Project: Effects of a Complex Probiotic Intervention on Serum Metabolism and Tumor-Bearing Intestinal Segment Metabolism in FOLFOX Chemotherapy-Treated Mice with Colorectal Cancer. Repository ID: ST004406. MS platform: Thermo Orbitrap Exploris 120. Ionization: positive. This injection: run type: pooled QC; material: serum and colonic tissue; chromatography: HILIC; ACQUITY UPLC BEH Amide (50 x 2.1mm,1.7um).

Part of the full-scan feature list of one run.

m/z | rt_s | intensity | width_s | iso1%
74.099 | 10 | 1.3e5 | 12 | -
668.075 | 12 | 2.3e6 | 2 | 45
163.050 | 12 | 1.4e5 | 2 | -
430.378 | 13 | 2.6e6 | 3 | -
74.099 | 13 | 1.2e5 | 4 | -
527.258 | 13 | 1.4e5 | 3 | -
746.240 | 15 | 3.5e6 | 2 | -
447.099 | 15 | 3.4e6 | 3 | -
285.009 | 15 | 3.4e6 | 2 | -
382.044 | 15 | 3.4e6 | 3 | -
315.093 | 15 | 3.1e6 | 3 | -
910.217 | 15 | 3.0e6 | 2 | -
714.267 | 15 | 3.0e6 | 3 | -
642.208 | 15 | 3.0e6 | 2 | -
672.220 | 15 | 2.5e6 | 3 | -
774.270 | 15 | 2.4e6 | 3 | -
912.217 | 15 | 2.2e6 | 3 | -
817.213 | 15 | 2.0e6 | 3 | -
373.081 | 15 | 1.9e6 | 3 | -
758.221 | 15 | 1.6e6 | 3 | -
310.022 | 15 | 1.5e6 | 3 | -
250.038 | 15 | 1.3e6 | 3 | -
872.770 | 16 | 3.5e6 | 3 | -
878.281 | 16 | 3.5e6 | 3 | 79
952.301 | 16 | 3.4e6 | 3 | 75
736.543 | 16 | 3.2e6 | 3 | 64
102.919 | 16 | 3.1e6 | 3 | -
521.115 | 16 | 3.0e6 | 3 | -
250.056 | 16 | 2.9e6 | 3 | -
781.188 | 16 | 2.9e6 | 3 | 75
946.785 | 16 | 2.8e6 | 3 | -
968.770 | 16 | 2.6e6 | 3 | 56
207.032 | 16 | 2.3e6 | 3 | -
174.040 | 16 | 2.1e6 | 3 | -
110.922 | 16 | 2.1e6 | 3 | -
970.782 | 16 | 1.9e6 | 3 | -
111.033 | 16 | 1.9e6 | 3 | -
227.022 | 16 | 1.5e6 | 3 | -
283.030 | 16 | 1.4e6 | 3 | -
357.049 | 16 | 1.3e6 | 3 | -
894.753 | 16 | 1.3e6 | 3 | -
872.182 | 16 | 1.2e6 | 3 | -
871.179 | 16 | 1.2e6 | 3 | -
870.756 | 16 | 1.2e6 | 3 | -
922.784 | 17 | 3.5e6 | 3 | -
874.785 | 17 | 2.2e6 | 3 | -
109.101 | 18 | 2.5e6 | 3 | -
744.591 | 19 | 3.5e6 | 2 | 34
746.567 | 19 | 3.4e6 | 2 | 34
819.611 | 19 | 3.4e6 | 2 | 84
820.525 | 19 | 3.2e6 | 3 | 53
89.955 | 19 | 3.1e6 | 2 | -
822.539 | 19 | 3.0e6 | 3 | -
84.283 | 19 | 2.7e6 | 2 | -
742.574 | 19 | 2.7e6 | 2 | -
748.528 | 19 | 2.5e6 | 2 | 41
724.527 | 19 | 2.4e6 | 2 | -
856.582 | 19 | 2.3e6 | 3 | 56
858.600 | 19 | 2.3e6 | 2 | -
768.551 | 19 | 2.3e6 | 3 | 70
778.574 | 19 | 2.3e6 | 3 | -
750.540 | 19 | 2.1e6 | 3 | 41
730.538 | 19 | 2.0e6 | 5 | -
822.640 | 19 | 1.9e6 | 2 | -
787.527 | 19 | 1.9e6 | 2 | -
770.609 | 19 | 1.9e6 | 2 | -
754.573 | 19 | 1.8e6 | 3 | -
792.551 | 19 | 1.7e6 | 2 | 59
275.277 | 19 | 1.5e6 | 3 | -
848.655 | 19 | 1.4e6 | 3 | -
81.619 | 19 | 1.4e6 | 3 | -
787.699 | 19 | 1.4e6 | 2 | -
764.522 | 19 | 1.4e6 | 2 | -
720.589 | 19 | 1.3e6 | 3 | -
85.843 | 19 | 1.3e6 | 2 | -
84.733 | 19 | 9.1e5 | 2 | -
818.569 | 19 | 9.1e5 | 2 | -
849.617 | 19 | 8.9e5 | 3 | -
86.728 | 19 | 8.3e5 | 3 | -
848.557 | 19 | 1.9e6 | 3 | 51
824.659 | 19 | 9.7e5 | 3 | -
872.557 | 19 | 8.7e5 | 3 | -
87.736 | 19 | 7.4e5 | 3 | -
305.303 | 20 | 2.2e6 | 2 | -
757.622 | 20 | 1.1e6 | 3 | -
787.675 | 20 | 8.7e5 | 4 | -
295.211 | 20 | 8.2e5 | 6 | -
535.036 | 20 | 6.7e5 | 2 | -
801.683 | 20 | 4.7e5 | 3 | -
78.399 | 20 | 3.5e5 | 3 | -
246.242 | 20 | 3.3e5 | 3 | -
729.591 | 21 | 3.1e6 | 3 | 40
785.652 | 21 | 2.5e6 | 3 | 42
78.175 | 21 | 2.3e6 | 3 | -
799.669 | 21 | 1.6e6 | 3 | -
727.575 | 21 | 1.1e6 | 3 | -
78.287 | 21 | 1.0e6 | 3 | -
874.785 | 21 | 9.8e5 | 3 | -
835.662 | 21 | 9.6e5 | 3 | 37
900.800 | 21 | 9.3e5 | 3 | 46
726.563 | 21 | 7.8e5 | 3 | -
690.562 | 21 | 7.3e5 | 3 | -
218.211 | 21 | 7.1e5 | 3 | -
608.386 | 21 | 6.8e5 | 3 | -
259.151 | 21 | 6.8e5 | 3 | -
742.534 | 21 | 6.5e5 | 3 | -
426.357 | 21 | 6.5e5 | 3 | -
90.410 | 21 | 6.1e5 | 3 | -
899.789 | 21 | 5.4e5 | 2 | -
652.411 | 21 | 3.4e5 | 4 | -
111.117 | 21 | 4.9e5 | 4 | -
876.797 | 21 | 4.0e5 | 3 | 60
684.203 | 21 | 3.4e5 | 13 | -
186.149 | 21 | 2.0e5 | 3 | -
437.373 | 21 | 2.0e5 | 3 | -
237.170 | 22 | 2.2e6 | 5 | 10
172.133 | 22 | 1.6e6 | 5 | -
347.221 | 22 | 6.7e5 | 6 | -
149.023 | 22 | 3.7e5 | 13 | -
99.092 | 23 | 1.2e6 | 15 | -
114.066 | 23 | 7.8e5 | 13 | -
419.243 | 23 | 4.1e5 | 3 | -
216.196 | 23 | 2.7e5 | 3 | -
349.201 | 23 | 2.6e5 | 3 | -
87.055 | 23 | 2.5e5 | 9 | -
496.421 | 23 | 1.9e5 | 3 | -
346.168 | 23 | 2.7e6 | 2 | -
281.196 | 23 | 2.1e6 | 3 | -
381.311 | 23 | 1.4e6 | 3 | -
405.156 | 23 | 1.1e6 | 3 | -
316.144 | 23 | 9.3e5 | 3 | -
137.071 | 23 | 9.1e5 | 3 | -
466.353 | 23 | 8.8e5 | 3 | -
347.258 | 23 | 7.4e5 | 5 | -
298.222 | 23 | 6.7e5 | 5 | -
148.039 | 23 | 6.6e5 | 3 | -
90.091 | 23 | 4.7e5 | 11 | -
147.055 | 23 | 4.5e5 | 3 | -
132.102 | 23 | 4.4e5 | 9 | -
314.129 | 23 | 4.1e5 | 3 | -
142.061 | 23 | 3.9e5 | 3 | -
313.145 | 23 | 3.9e5 | 3 | -
99.055 | 23 | 3.7e5 | 12 | -
103.075 | 23 | 3.7e5 | 5 | -
336.134 | 23 | 3.3e5 | 3 | -
570.457 | 23 | 3.3e5 | 11 | -
614.484 | 23 | 3.1e5 | 7 | -
187.087 | 23 | 2.8e5 | 5 | -
584.473 | 23 | 2.7e5 | 11 | -
658.510 | 23 | 2.6e5 | 11 | -
540.446 | 23 | 2.5e5 | 9 | -
628.500 | 23 | 2.4e5 | 3 | -
685.205 | 23 | 1.9e5 | 3 | -
208.170 | 23 | 1.5e5 | 3 | -
364.285 | 24 | 2.8e6 | 2 | -
321.242 | 24 | 2.2e6 | 3 | -
117.102 | 24 | 2.2e6 | 2 | -
345.243 | 24 | 2.2e6 | 3 | -
255.065 | 24 | 2.0e6 | 2 | -
325.215 | 24 | 1.9e6 | 2 | -
189.148 | 24 | 1.7e6 | 3 | -
88.076 | 24 | 1.4e6 | 13 | -
283.206 | 24 | 1.2e6 | 2 | -
165.091 | 24 | 1.2e6 | 2 | -
157.076 | 24 | 1.2e6 | 5 | -
146.060 | 24 | 1.2e6 | 3 | -
114.091 | 24 | 1.0e6 | 3 | -
245.136 | 24 | 9.5e5 | 4 | -
179.128 | 24 | 8.4e5 | 3 | -
159.092 | 24 | 7.6e5 | 5 | -
342.248 | 24 | 6.5e5 | 3 | -
270.191 | 24 | 6.2e5 | 3 | -
482.405 | 24 | 2.7e5 | 6 | -
168.068 | 24 | 2.2e5 | 3 | -
267.180 | 25 | 2.7e6 | 2 | -
83.060 | 25 | 2.0e6 | 3 | -
315.160 | 25 | 1.9e6 | 3 | -
172.063 | 25 | 1.7e6 | 3 | -
125.071 | 25 | 1.6e6 | 4 | -
295.227 | 25 | 1.5e6 | 3 | -
220.108 | 25 | 1.4e6 | 5 | -
277.216 | 25 | 1.3e6 | 3 | -
172.087 | 25 | 1.3e6 | 5 | -
219.076 | 25 | 1.1e6 | 4 | -
742.537 | 25 | 8.2e5 | 3 | -
299.201 | 25 | 5.3e5 | 4 | -
329.139 | 25 | 4.7e5 | 8 | -
132.044 | 25 | 4.3e5 | 3 | -
212.164 | 25 | 3.9e5 | 5 | -
149.071 | 25 | 3.7e5 | 9 | -
174.149 | 25 | 2.9e6 | 3 | -
349.237 | 25 | 2.8e6 | 3 | -
221.092 | 25 | 2.8e6 | 3 | 12
902.575 | 25 | 2.6e6 | 2 | 58
317.211 | 25 | 1.9e6 | 4 | 21
359.150 | 25 | 1.4e6 | 3 | -
231.120 | 25 | 9.4e5 | 2 | -
332.316 | 25 | 9.2e5 | 2 | -
165.112 | 25 | 7.5e5 | 2 | -
185.071 | 25 | 5.6e5 | 4 | -
97.076 | 25 | 4.1e5 | 11 | -
107.070 | 25 | 2.4e5 | 4 | -
176.071 | 25 | 2.3e5 | 7 | -
84.044 | 25 | 1.7e5 | 9 | -
100.076 | 26 | 3.4e6 | 3 | -
354.264 | 26 | 3.1e6 | 3 | -
359.219 | 26 | 2.7e6 | 3 | -
802.621 | 26 | 2.1e6 | 2 | -
78.175 | 26 | 1.6e6 | 3 | -
783.644 | 26 | 1.2e6 | 2 | -
382.295 | 26 | 1.1e6 | 2 | -
325.145 | 26 | 9.9e5 | 3 | -
207.076 | 26 | 7.5e5 | 7 | -
253.164 | 26 | 6.7e5 | 5 | -
233.092 | 26 | 6.7e5 | 9 | -
833.654 | 26 | 4.4e5 | 5 | -
205.097 | 26 | 3.0e5 | 5 | -
722.554 | 27 | 3.3e6 | 2 | -
281.175 | 27 | 3.0e6 | 3 | -
805.624 | 27 | 2.9e6 | 5 | 43
738.530 | 27 | 2.2e6 | 3 | -
990.703 | 27 | 1.5e6 | 2 | 60
263.164 | 27 | 7.3e5 | 2 | -
769.554 | 27 | 5.8e5 | 5 | -
122.081 | 27 | 5.7e5 | 13 | -
745.628 | 27 | 4.6e5 | 3 | -
801.686 | 27 | 4.2e5 | 7 | -
145.076 | 27 | 4.2e5 | 7 | -
835.664 | 27 | 3.9e5 | 5 | -
755.613 | 27 | 3.5e5 | 5 | -
144.102 | 27 | 2.8e5 | 6 | -
130.159 | 27 | 2.6e5 | 5 | -
89.060 | 27 | 2.6e6 | 3 | -
785.653 | 27 | 1.7e6 | 7 | 61
233.078 | 27 | 1.5e6 | 3 | -
133.086 | 27 | 1.4e6 | 3 | -
168.123 | 27 | 1.3e6 | 3 | -
212.149 | 27 | 1.2e6 | 3 | -
799.670 | 27 | 1.1e6 | 8 | 53
170.071 | 27 | 7.6e5 | 7 | -
189.052 | 27 | 6.0e5 | 3 | -
275.125 | 27 | 5.8e5 | 3 | -
193.122 | 27 | 5.5e5 | 4 | -
177.112 | 27 | 4.6e5 | 3 | -
90.410 | 27 | 4.3e5 | 7 | -
675.543 | 27 | 3.3e5 | 5 | -
581.239 | 27 | 3.1e5 | 3 | -
788.667 | 27 | 3.1e5 | 5 | -
261.131 | 28 | 3.2e6 | 3 | -
284.207 | 28 | 2.2e6 | 3 | -
173.078 | 28 | 1.8e6 | 5 | -
277.105 | 28 | 1.5e6 | 3 | -
689.559 | 28 | 1.3e6 | 8 | 41
725.559 | 28 | 9.2e5 | 7 | -
431.315 | 28 | 7.3e5 | 3 | -
118.086 | 28 | 5.5e5 | 5 | -
386.200 | 28 | 2.1e5 | 3 | -
756.596 | 28 | 2.1e5 | 3 | -
299.149 | 29 | 3.0e6 | 3 | 16
337.105 | 29 | 2.2e6 | 3 | -
701.559 | 29 | 2.1e6 | 8 | 41
165.076 | 29 | 1.8e6 | 3 | -
305.157 | 29 | 1.5e6 | 3 | -
280.263 | 29 | 1.2e6 | 3 | -
306.264 | 29 | 1.2e6 | 3 | -
337.235 | 29 | 1.1e6 | 3 | -
298.274 | 29 | 1.1e6 | 3 | -
328.233 | 29 | 1.1e6 | 4 | -
135.080 | 29 | 1.0e6 | 3 | -
279.232 | 29 | 1.0e6 | 5 | -
426.358 | 29 | 8.6e5 | 9 | -
370.259 | 29 | 7.2e5 | 3 | -
730.593 | 29 | 6.7e5 | 7 | -
375.214 | 29 | 5.7e5 | 3 | -
316.175 | 29 | 5.7e5 | 3 | -
331.155 | 29 | 4.4e5 | 5 | -
297.242 | 29 | 4.1e5 | 4 | -
391.188 | 29 | 3.7e5 | 3 | -
140.118 | 29 | 3.4e5 | 7 | -
102.091 | 29 | 2.1e5 | 10 | -
103.131 | 29 | 1.9e5 | 4 | -
494.405 | 29 | 2.2e6 | 3 | -
398.290 | 29 | 1.5e6 | 3 | 25
365.157 | 29 | 1.0e6 | 3 | -
335.221 | 29 | 9.0e5 | 7 | -
372.259 | 29 | 8.0e5 | 3 | -
245.059 | 29 | 7.8e5 | 4 | -
349.183 | 29 | 7.7e5 | 3 | -
575.467 | 29 | 2.4e5 | 4 | -
104.071 | 29 | 2.2e5 | 11 | -
101.071 | 29 | 2.1e5 | 4 | -
129.066 | 29 | 1.8e5 | 3 | -
787.667 | 30 | 6.9e5 | 7 | -
185.128 | 30 | 6.2e5 | 3 | -
140.002 | 30 | 5.6e5 | 7 | -
122.071 | 30 | 4.6e5 | 11 | -
726.561 | 30 | 4.5e5 | 5 | -
227.175 | 30 | 3.1e5 | 3 | -
135.044 | 30 | 2.7e5 | 7 | -
163.123 | 30 | 2.4e5 | 3 | -
113.071 | 30 | 2.2e5 | 5 | -
371.227 | 31 | 2.7e6 | 3 | 17
729.591 | 31 | 1.5e6 | 8 | -
409.183 | 31 | 1.2e6 | 4 | -
538.431 | 31 | 9.4e5 | 3 | -
365.232 | 31 | 8.1e5 | 3 | -
393.209 | 31 | 8.0e5 | 3 | -
251.128 | 31 | 7.6e5 | 3 | -
792.552 | 31 | 7.4e5 | 4 | -
130.086 | 31 | 7.4e5 | 5 | -
188.967 | 31 | 6.4e5 | 3 | -
416.285 | 31 | 5.9e5 | 5 | -
110.071 | 31 | 5.4e5 | 7 | -
826.566 | 31 | 4.6e5 | 7 | -
577.482 | 31 | 3.5e5 | 3 | -
561.488 | 31 | 3.5e5 | 3 | -
611.185 | 31 | 2.7e5 | 11 | -
427.361 | 31 | 2.4e5 | 5 | -
90.521 | 31 | 2.0e5 | 6 | -
872.652 | 31 | 3.2e6 | 3 | 55
84.286 | 31 | 2.9e6 | 9 | -
344.189 | 31 | 1.9e6 | 3 | -
92.734 | 31 | 1.6e6 | 2 | -
716.566 | 31 | 1.5e6 | 3 | -
902.698 | 31 | 1.2e6 | 3 | -
177.066 | 31 | 5.7e5 | 3 | -
116.070 | 31 | 4.8e5 | 3 | -
437.235 | 31 | 4.8e5 | 3 | -
786.505 | 31 | 4.3e5 | 5 | -
758.480 | 31 | 3.7e5 | 5 | -
743.540 | 31 | 2.5e5 | 4 | -
852.684 | 32 | 3.3e6 | 3 | 45
876.683 | 32 | 3.1e6 | 3 | 58
844.621 | 32 | 2.9e6 | 3 | -
878.698 | 32 | 2.3e6 | 2 | -
882.599 | 32 | 2.0e6 | 3 | -
89.843 | 32 | 1.5e6 | 3 | -
86.060 | 32 | 1.4e6 | 3 | -
894.692 | 32 | 1.1e6 | 2 | -
453.209 | 32 | 1.1e6 | 3 | -
842.605 | 32 | 1.0e6 | 2 | -
840.588 | 32 | 9.3e5 | 3 | -
87.176 | 32 | 8.4e5 | 10 | -
415.254 | 32 | 7.8e5 | 3 | -
764.603 | 32 | 3.3e5 | 6 | -
864.643 | 33 | 3.3e6 | 3 | -
870.540 | 33 | 2.1e6 | 3 | -
153.066 | 33 | 2.1e6 | 5 | -
85.175 | 33 | 1.8e6 | 3 | -
88.290 | 33 | 1.7e6 | 3 | -
90.957 | 33 | 1.5e6 | 3 | -
866.661 | 33 | 1.5e6 | 3 | -
497.235 | 33 | 1.3e6 | 3 | -
802.575 | 33 | 1.2e6 | 2 | -
767.615 | 33 | 1.1e6 | 3 | -
481.261 | 33 | 4.6e5 | 3 | -
92.957 | 33 | 2.7e6 | 3 | -
92.286 | 33 | 1.8e6 | 3 | -
91.176 | 33 | 1.4e6 | 3 | -
88.066 | 33 | 8.2e5 | 3 | -
870.693 | 33 | 7.9e5 | 3 | -
564.359 | 34 | 3.4e6 | 5 | 24
764.559 | 34 | 1.5e6 | 3 | 49
88.510 | 34 | 1.2e6 | 3 | -
89.395 | 34 | 1.1e6 | 3 | -
774.638 | 34 | 1.0e6 | 5 | -
85.399 | 34 | 8.5e5 | 2 | -
90.291 | 35 | 3.0e6 | 3 | -
84.621 | 35 | 2.4e6 | 3 | -
90.403 | 35 | 1.6e6 | 3 | -
87.624 | 35 | 3.1e6 | 4 | -
87.623 | 35 | 2.8e6 | 4 | -
87.736 | 35 | 2.0e6 | 4 | -
795.569 | 35 | 1.9e6 | 3 | -
86.728 | 35 | 1.5e6 | 3 | -
302.305 | 35 | 1.5e6 | 5 | -
778.537 | 35 | 1.3e6 | 5 | -
88.958 | 35 | 9.1e5 | 4 | -
196.652 | 35 | 7.7e5 | 3 | -
85.843 | 36 | 2.1e6 | 3 | -
718.573 | 36 | 2.0e6 | 7 | 71
754.537 | 36 | 1.6e6 | 5 | -
758.021 | 36 | 1.2e6 | 5 | -
85.955 | 36 | 1.1e6 | 4 | -
764.523 | 37 | 3.1e6 | 5 | 43
84.733 | 37 | 2.5e6 | 4 | -
84.062 | 37 | 2.4e6 | 4 | -
608.386 | 37 | 2.3e6 | 5 | -
728.560 | 37 | 2.1e6 | 8 | -
766.535 | 37 | 2.0e6 | 5 | -
726.539 | 37 | 1.9e6 | 5 | -
760.699 | 37 | 1.6e6 | 4 | -
189.645 | 37 | 1.6e6 | 3 | -
784.077 | 37 | 1.3e6 | 4 | -
771.065 | 37 | 1.3e6 | 5 | -
189.767 | 37 | 1.2e6 | 3 | -
84.173 | 37 | 1.1e6 | 3 | -
189.639 | 37 | 8.5e5 | 3 | -
86.840 | 37 | 7.1e5 | 5 | -
193.098 | 37 | 7.0e5 | 3 | -
